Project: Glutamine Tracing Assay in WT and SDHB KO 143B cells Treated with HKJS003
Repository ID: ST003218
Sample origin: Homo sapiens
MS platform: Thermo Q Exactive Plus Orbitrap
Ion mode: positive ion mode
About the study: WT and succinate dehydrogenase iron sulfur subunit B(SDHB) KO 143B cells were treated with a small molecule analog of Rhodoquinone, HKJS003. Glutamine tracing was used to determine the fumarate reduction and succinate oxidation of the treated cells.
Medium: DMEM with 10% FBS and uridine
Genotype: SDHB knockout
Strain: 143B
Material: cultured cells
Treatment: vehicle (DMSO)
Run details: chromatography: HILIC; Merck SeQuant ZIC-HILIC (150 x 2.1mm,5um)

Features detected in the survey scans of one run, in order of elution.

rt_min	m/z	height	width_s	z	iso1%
7.03	146.081	3.2e5	17	-	-
7.03	220.925	4.8e4	20	-	-
7.03	284.036	4.6e4	6	-	-
7.03	336.311	3.9e4	17	-	-
7.03	206.154	3.6e4	16	-	-
7.03	417.377	3.1e4	20	-	-
7.05	248.027	2.2e5	12	-	-
7.05	158.986	9.1e4	25	-	-
7.05	285.070	7.1e4	10	-	-
7.05	134.064	6.1e4	52	-	-
7.05	172.035	5.6e4	9	-	-
7.05	105.070	4.6e4	29	-	-
7.05	297.243	3.9e4	12	-	-
7.05	149.060	3.4e4	9	-	-
7.05	104.037	2.6e4	9	-	-
7.08	225.173	4.8e5	107	-	-
7.08	229.155	2.9e5	16	-	-
7.08	199.015	1.2e5	32	-	-
7.08	222.112	6.5e4	29	-	-
7.08	78.956	4.9e4	16	-	-
7.08	174.149	4.7e4	48	-	-
7.08	198.017	4.6e4	14	-	-
7.08	212.033	4.5e4	10	-	-
7.08	128.082	4.3e4	25	-	-
7.08	169.097	4.1e4	17	-	-
7.08	198.113	3.7e4	9	-	-
7.08	393.297	3.5e4	12	-	-
7.10	164.067	5.0e5	91	1	12
7.10	144.928	2.3e5	12	-	-
7.10	139.018	1.7e5	45	-	-
7.10	141.051	8.0e4	22	-	-
7.10	161.092	4.7e4	19	-	-
7.10	105.074	4.3e4	33	-	-
7.10	164.930	4.2e4	10	-	-
7.10	255.195	4.2e4	20	-	-
7.10	132.166	3.9e4	12	-	-
7.10	153.041	3.5e4	12	-	-
7.10	72.045	2.9e4	12	-	-
7.13	122.097	7.8e4	69	-	-
7.13	89.060	4.9e4	55	-	-
7.13	560.471	4.8e4	26	-	-
7.13	200.165	3.7e4	22	-	-
7.13	658.510	3.1e4	17	-	-
7.13	74.091	2.9e4	14	-	-
7.15	157.989	2.0e5	87	-	-
7.15	371.113	7.4e4	13	-	-
7.15	162.100	5.7e4	13	-	-
7.15	350.102	5.6e4	9	-	-
7.15	759.222	5.3e4	20	-	-
7.15	291.146	4.9e4	16	-	-
7.15	139.988	4.6e4	17	-	-
7.15	209.154	4.5e4	48	-	-
7.15	417.209	4.3e4	10	-	-
7.15	162.091	4.1e4	14	-	-
7.15	162.133	4.0e4	9	-	-
7.15	177.001	3.9e4	6	-	-
7.15	233.063	3.8e4	12	-	-
7.15	361.198	3.8e4	14	-	-
7.15	115.070	3.8e4	14	-	-
7.15	420.332	3.6e4	38	-	-
7.15	243.033	3.5e4	6	-	-
7.15	708.512	3.3e4	19	-	-
7.15	124.059	3.0e4	10	-	-
7.15	118.094	2.7e4	16	-	-
7.18	165.051	1.1e5	12	-	-
7.18	163.110	1.0e5	13	-	-
7.18	105.045	9.0e4	12	-	-
7.18	181.009	7.3e4	13	-	-
7.18	122.007	6.2e4	13	-	-
7.18	180.102	5.5e4	52	-	-
7.18	344.134	5.3e4	9	-	-
7.18	83.086	5.1e4	46	-	-
7.18	365.207	3.6e4	16	-	-
7.18	184.133	2.4e4	7	-	-
7.20	115.123	3.6e5	64	-	-
7.20	102.092	2.6e5	420	-	-
7.20	134.081	1.1e5	19	-	-
7.20	177.051	5.8e4	12	-	-
7.20	570.458	5.2e4	48	-	-
7.20	143.118	4.5e4	13	-	-
7.20	103.039	4.0e4	12	-	-
7.20	339.264	4.0e4	25	-	-
7.20	122.060	2.8e4	12	-	-
7.20	107.071	2.5e4	10	-	-
7.22	416.373	1.0e5	45	-	-
7.22	89.071	6.8e4	108	-	-
7.22	810.133	5.0e4	13	-	-
7.22	150.128	4.7e4	14	-	-
7.22	212.212	4.2e4	26	-	-
7.22	300.192	4.1e4	7	-	-
7.22	148.043	4.1e4	17	-	-
7.22	220.133	4.0e4	39	-	-
7.25	428.276	8.6e4	69	-	-
7.25	74.079	5.3e4	19	-	-
7.25	87.045	5.2e4	22	-	-
7.25	202.082	4.3e4	6	-	-
7.25	176.102	4.0e4	10	-	-
7.25	263.133	3.7e4	25	-	-
7.25	259.190	3.0e4	16	-	-
7.27	136.062	4.2e5	12	-	-
7.27	80.948	2.8e5	25	-	-
7.27	178.109	2.2e5	16	-	-
7.27	179.106	2.0e5	14	-	-
7.27	82.945	1.2e5	16	-	-
7.27	129.066	9.9e4	16	-	-
7.27	292.036	9.2e4	16	-	-
7.27	174.089	8.6e4	13	-	-
7.27	121.975	6.8e4	17	-	-
7.27	158.165	6.3e4	69	-	-
7.27	151.087	5.5e4	55	-	-
7.27	141.066	4.6e4	13	-	-
7.27	337.144	3.9e4	16	-	-
7.27	168.123	3.5e4	20	-	-
7.27	167.016	3.2e4	12	-	-
7.30	197.090	3.8e5	14	-	-
7.30	242.103	1.4e5	10	-	-
7.30	256.119	1.0e5	10	-	-
7.30	257.154	8.7e4	12	-	-
7.30	256.157	7.5e4	14	-	-
7.30	96.922	7.3e4	27	-	-
7.30	280.043	7.2e4	9	-	-
7.30	243.109	6.4e4	17	-	-
7.30	213.064	5.5e4	10	-	-
7.30	383.116	4.9e4	9	-	-
7.30	187.108	3.2e4	9	-	-
7.32	274.187	4.5e5	17	1	11
7.32	133.099	3.0e5	73	-	-
7.32	385.129	2.1e5	9	-	-
7.32	251.140	1.8e5	14	-	-
7.32	244.129	8.5e4	14	-	-
7.32	225.991	8.1e4	10	-	-
7.32	219.027	7.0e4	13	-	-
7.32	267.976	4.7e4	6	-	-
7.32	137.071	4.5e4	53	-	-
7.32	686.202	4.4e4	52	-	-
7.32	177.099	3.9e4	10	-	-
7.32	202.108	3.5e4	27	-	-
7.34	210.017	4.1e5	10	-	-
7.34	117.068	3.0e5	6	-	-
7.34	150.059	2.3e5	6	-	-
7.34	119.081	1.8e5	6	-	-
7.34	120.078	1.7e5	6	-	-
7.34	204.009	1.2e5	10	-	-
7.34	284.197	1.1e5	17	-	-
7.34	213.123	1.0e5	19	-	-
7.34	105.045	6.8e4	6	-	-
7.34	414.178	6.7e4	10	-	-
7.34	168.978	4.4e4	32	-	-
7.34	138.066	4.1e4	23	-	-
7.34	380.337	3.1e4	9	-	-
7.34	237.196	2.9e4	12	-	-
7.37	198.089	3.8e5	10	-	-
7.37	112.076	1.3e5	29	-	-
7.37	180.087	1.1e5	12	-	-
7.37	182.033	1.1e5	36	-	-
7.37	532.440	5.1e4	33	-	-
7.37	531.408	4.9e4	36	-	-
7.37	219.072	4.9e4	13	-	-
7.37	167.051	4.7e4	10	-	-
7.37	474.293	4.6e4	10	-	-
7.37	154.123	4.1e4	33	-	-
7.37	402.145	4.1e4	10	-	-
7.37	297.243	4.0e4	32	-	-
7.37	228.196	3.6e4	20	-	-
7.37	115.095	3.6e4	45	-	-
7.37	229.049	2.9e4	9	-	-
7.39	286.130	3.7e5	9	-	-
7.39	74.024	1.9e5	10	-	-
7.39	277.089	1.7e5	12	-	-
7.39	147.022	1.6e5	16	-	-
7.39	102.055	1.3e5	13	-	-
7.39	75.027	1.2e5	10	-	-
7.39	279.119	9.4e4	9	-	-
7.39	746.606	4.1e4	13	-	-
7.39	206.154	3.4e4	12	-	-
7.42	148.097	3.1e5	16	-	-
7.42	291.022	2.7e5	9	-	-
7.42	203.103	2.0e5	12	-	-
7.42	205.069	1.4e5	13	-	-
7.42	255.135	1.3e5	23	-	-
7.42	224.113	1.2e5	10	-	-
7.42	253.143	1.1e5	10	-	-
7.42	247.129	8.8e4	12	-	-
7.42	212.104	7.0e4	12	-	-
7.42	285.014	6.2e4	6	-	-
7.42	348.980	6.0e4	6	-	-
7.42	306.996	5.8e4	7	-	-
7.42	380.112	5.2e4	7	-	-
7.42	209.104	4.7e4	9	-	-
7.42	760.585	4.3e4	23	-	-
7.42	158.081	3.5e4	33	-	-
7.42	658.511	2.9e4	19	-	-
7.44	292.116	2.4e5	10	-	-
7.44	300.166	2.0e5	12	-	-
7.44	344.091	1.9e5	12	-	-
7.44	209.117	6.3e4	10	-	-
7.44	208.120	5.9e4	10	-	-
7.44	97.040	5.6e4	27	-	-
7.44	289.049	5.4e4	10	-	-
7.44	145.050	4.4e4	14	-	-
7.44	212.109	4.3e4	14	-	-
7.44	163.060	4.1e4	7	-	-
7.44	164.930	4.0e4	7	-	-
7.44	255.196	3.5e4	22	-	-
7.44	167.082	2.6e4	13	-	-
7.46	98.985	3.5e5	9	-	-
7.46	173.021	2.9e5	9	-	-
7.46	140.011	2.0e5	9	-	-
7.46	143.045	9.6e4	12	-	-
7.46	406.132	8.9e4	14	-	-
7.46	325.035	6.7e4	9	-	-
7.46	185.117	3.0e4	12	-	-
7.49	254.069	2.2e5	13	-	-
7.49	246.181	1.2e5	14	-	-
7.49	314.105	1.0e5	32	-	-
7.49	272.134	7.4e4	10	-	-
7.49	152.107	4.1e4	45	-	-
7.49	332.118	4.0e4	7	-	-
7.49	786.601	3.9e4	10	-	-
7.49	149.060	3.2e4	17	-	-
7.49	184.133	3.1e4	17	-	-
7.49	309.042	2.7e4	9	-	-
7.49	227.103	2.7e4	6	-	-
7.51	204.087	2.4e5	17	-	-
7.51	313.108	1.8e5	25	-	-
7.51	255.107	9.3e4	12	-	-
7.51	212.105	9.1e4	30	-	-
7.51	304.087	8.6e4	14	-	-
7.51	429.208	8.5e4	13	-	-
7.51	216.087	7.5e4	10	-	-
7.51	93.055	6.3e4	10	-	-
7.51	330.130	5.2e4	9	-	-
7.51	147.077	5.0e4	22	-	-
7.51	198.965	4.3e4	25	-	-
7.54	384.150	2.0e5	16	1	17
7.54	138.055	1.4e5	13	-	-
7.54	222.097	1.3e5	16	-	-
7.54	366.140	1.0e5	14	-	-
7.54	212.087	8.2e4	23	-	-
7.54	287.060	8.1e4	13	-	-
7.54	393.206	4.8e4	36	-	-
7.54	160.076	4.1e4	20	-	-
7.54	132.166	3.4e4	17	-	-
7.56	186.076	8.9e4	17	-	-
7.56	264.108	8.5e4	19	-	-
7.56	79.229	6.3e4	9	-	-
7.56	236.150	3.7e4	12	-	-
7.56	152.082	3.0e4	9	-	-
7.58	154.980	3.8e4	23	-	-
7.58	133.080	2.9e4	9	-	-
7.61	129.055	4.5e4	19	-	-
7.61	361.208	2.6e4	7	-	-
7.61	206.191	2.5e4	13	-	-
7.63	308.091	1.5e5	35	-	-
7.63	241.130	9.5e4	12	-	-
7.63	79.007	8.0e4	10	-	-
7.63	445.054	7.5e4	16	-	-
7.63	322.107	7.5e4	10	-	-
7.63	215.094	5.1e4	33	-	-
7.63	234.108	2.9e4	16	-	-
7.63	718.023	2.9e4	10	-	-
7.66	662.061	9.6e4	13	-	-
7.66	79.451	8.9e4	9	-	-
7.66	556.055	8.0e4	10	-	-
7.66	232.044	7.3e4	14	-	-
7.66	507.046	3.7e4	9	-	-
7.66	418.554	3.5e4	10	-	-
7.66	392.051	3.1e4	7	-	-
7.66	366.549	3.1e4	12	-	-
7.66	84.064	3.0e4	19	-	-
7.68	342.044	5.0e5	13	-	-
7.68	283.050	3.8e5	13	-	-
7.68	287.044	3.7e5	16	-	-
7.68	389.057	2.2e5	13	-	-
7.68	552.061	1.9e5	13	1	54
7.68	181.038	1.9e5	16	-	-
7.68	289.041	1.3e5	12	-	-
7.68	344.042	1.3e5	12	-	-
7.68	79.229	1.2e5	10	-	-
7.68	505.049	1.2e5	14	-	-
7.68	609.058	1.1e5	13	-	-
7.68	136.079	1.1e5	16	-	-
7.68	339.048	9.3e4	12	-	-
7.68	551.062	8.9e4	9	-	-
7.68	452.045	8.8e4	10	-	-
7.68	397.045	7.7e4	14	-	-
7.68	118.069	7.6e4	16	-	-
7.68	366.082	3.7e4	14	-	-
7.68	74.101	3.3e4	16	-	-
7.68	111.045	3.2e4	13	-	-
7.71	393.051	4.9e5	14	-	-
7.71	391.054	4.8e5	13	-	-
7.71	442.060	4.3e5	14	-	-
7.71	503.051	4.0e5	13	-	-
7.71	450.048	2.9e5	14	-	-
7.71	707.076	2.6e5	16	-	-
7.71	395.048	2.3e5	16	-	-
7.71	607.061	1.8e5	16	-	-
7.71	660.063	1.4e5	13	-	-
7.71	658.067	1.4e5	13	-	-
7.71	550.063	1.0e5	16	-	-
7.71	603.066	9.8e4	14	-	-
7.71	656.070	8.5e4	13	-	-
7.71	741.099	8.2e4	17	-	-
7.71	163.071	7.3e4	20	-	-
7.71	198.011	7.1e4	27	-	-
7.71	685.204	5.8e4	48	-	-
7.71	79.673	5.5e4	9	-	-
7.71	874.074	5.2e4	10	-	-
7.71	78.786	5.1e4	13	-	-
7.71	447.051	5.1e4	16	-	-
7.71	199.133	4.8e4	29	-	-
7.71	337.051	4.8e4	9	-	-
7.71	611.055	4.6e4	12	-	-
7.71	234.041	4.3e4	12	-	-
7.71	821.070	4.0e4	9	-	-
7.73	274.092	4.5e5	14	1	11
7.73	495.063	3.1e5	13	-	-
7.73	605.064	2.1e5	13	-	-
7.73	721.055	1.9e5	13	-	-
7.73	302.071	1.3e5	7	-	-
7.73	739.101	7.3e4	13	-	-
7.73	117.068	6.4e4	23	-	-
7.73	743.095	6.3e4	14	-	-
7.73	156.984	6.1e4	26	-	-
7.73	360.140	5.5e4	12	-	-
7.73	664.058	4.9e4	12	-	-
7.73	120.078	4.4e4	16	-	-
7.73	179.068	4.0e4	11	-	-
7.75	239.139	3.6e5	49	-	-
7.75	97.076	2.9e5	140	-	-
7.75	162.076	1.8e5	20	-	-
7.75	252.108	1.8e5	10	-	-
7.75	144.066	1.4e5	30	-	-
7.75	178.071	1.3e5	11	-	-
7.75	220.118	1.1e5	14	-	-
7.75	194.010	6.1e4	26	-	-
7.75	196.007	5.6e4	26	-	-
7.75	97.029	5.4e4	14	-	-
7.78	310.113	4.8e5	11	1	11
7.78	191.103	2.9e5	7	-	-
7.78	292.103	2.3e5	10	-	-
7.78	198.097	2.3e5	6	-	-
7.78	305.070	1.7e5	7	-	-
7.78	180.087	1.6e5	9	-	-
7.78	85.029	7.8e4	14	-	-
7.78	213.094	7.5e4	36	-	-
7.78	277.200	6.9e4	13	-	-
7.78	231.098	5.0e4	23	-	-
7.78	184.030	3.9e4	30	-	-
7.80	120.061	3.0e5	9	-	-
7.80	205.068	2.5e5	9	-	-
7.80	106.087	2.4e5	13	-	-
7.80	307.026	2.4e5	6	-	-
7.80	304.100	2.2e5	7	-	-
7.80	349.118	2.0e5	11	-	-
7.80	247.140	2.0e5	14	-	-
7.80	196.074	1.7e5	13	-	-
7.80	311.139	1.6e5	7	-	-
7.80	205.119	1.4e5	11	-	-
7.80	180.003	1.3e5	10	-	-
7.80	271.133	1.2e5	13	-	-
7.80	354.135	1.2e5	10	-	-
7.80	187.108	1.1e5	10	-	-
7.80	250.086	1.0e5	10	-	-
7.80	271.146	9.2e4	13	-	-
7.80	102.059	9.2e4	7	-	-
7.80	288.153	8.8e4	9	-	-
7.80	221.988	7.9e4	6	-	-
7.80	282.146	7.9e4	11	-	-
7.80	279.048	7.5e4	6	-	-
7.80	174.087	7.2e4	17	-	-
7.80	234.097	6.4e4	10	-	-
7.80	230.046	6.1e4	17	-	-
7.80	124.076	6.1e4	63	-	-
7.80	120.084	5.5e4	10	-	-
7.80	383.218	5.0e4	11	-	-
7.80	119.086	4.7e4	11	-	-
7.80	168.069	3.9e4	35	-	-
7.80	241.119	3.6e4	17	-	-
7.83	332.095	3.9e5	9	-	-
7.83	286.140	3.2e5	9	-	-
7.83	148.043	2.9e5	10	-	-
7.83	252.144	2.9e5	14	-	-
7.83	177.069	2.6e5	9	-	-
7.83	283.075	1.8e5	9	-	-
7.83	383.116	1.4e5	7	-	-
7.83	402.133	1.4e5	9	-	-
7.83	424.115	1.3e5	7	-	-
7.83	354.077	1.2e5	7	-	-
7.83	488.179	1.1e5	7	-	-
7.83	219.027	1.0e5	6	-	-
7.83	247.129	9.7e4	7	-	-
7.83	211.109	9.6e4	13	-	-
7.83	222.116	9.4e4	16	-	-
7.83	441.156	9.2e4	6	-	-
7.83	252.989	8.2e4	9	-	-
7.83	355.131	8.1e4	11	-	-
7.83	422.106	6.9e4	7	-	-
7.83	126.055	6.9e4	13	-	-
